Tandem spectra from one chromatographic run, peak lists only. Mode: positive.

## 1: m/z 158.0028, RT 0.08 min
125.002 999
106.992 510
97.008 411
78.997 118
128.951 90
55.935 81
146.961 51
135.945 44
153.956 24
158.003 19
125.961 19
88.968 18
72.937 18
111.968 17

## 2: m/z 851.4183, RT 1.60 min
319.154 999
301.143 344
343.154 312
355.154 304
445.187 296
373.164 164
323.196 139
527.311 133
361.165 104
198.080 76
241.086 75
216.091 66
283.132 62
331.153 61

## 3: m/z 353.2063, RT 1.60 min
86.096 999
194.117 719
144.102 576
194.081 571
143.118 413
136.076 285
182.081 265
84.081 183
160.097 182
70.065 172
116.071 133
138.055 130
178.122 129
165.055 127

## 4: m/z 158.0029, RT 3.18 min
125.002 999
106.992 422
97.008 420
78.997 78
97.065 32
112.112 27
69.070 24
112.076 20
85.028 17
148.018 16
158.003 15
56.965 14
84.081 14
86.096 14

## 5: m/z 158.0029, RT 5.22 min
125.002 999
97.008 417
106.992 417
78.997 76
112.112 60
97.065 40
102.091 31
112.076 28
134.996 25
56.965 24
86.096 24
69.070 23
116.986 21
148.019 21

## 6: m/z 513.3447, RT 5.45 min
81.070 999
135.080 977
95.085 937
121.065 697
219.138 642
151.075 629
93.070 561
131.085 523
119.085 516
67.055 505
107.085 502
109.101 484
121.101 480
201.127 468

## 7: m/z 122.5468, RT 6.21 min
79.018 999
70.013 264
56.965 259
88.023 168
61.008 19

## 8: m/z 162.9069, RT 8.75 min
73.029 999
66.990 806

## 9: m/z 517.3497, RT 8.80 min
517.350 999
59.050 124
361.191 59
400.974 55
83.087 54
182.007 54
159.853 52
70.971 41

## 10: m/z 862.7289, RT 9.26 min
311.294 999
297.278 903
59.050 323
312.297 111
283.262 85
298.281 81
117.091 79
81.031 44
57.034 39
325.310 34
89.059 31
133.087 27
81.070 27
57.070 26

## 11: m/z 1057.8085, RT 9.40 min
312.297 999
1057.808 687
311.294 674
313.301 534
314.304 189
773.534 62
969.812 39
433.055 36
264.214 33
165.023 32
524.833 30
67.055 28

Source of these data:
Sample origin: Homo sapiens
Acquired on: Q Exactive
Study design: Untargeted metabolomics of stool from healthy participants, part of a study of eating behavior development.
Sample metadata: method: C18 RP-UHPLC, Q Exactive, positive mode; clinical group: healthy; material: stool; extract: ethanol-water (9:1)
Title: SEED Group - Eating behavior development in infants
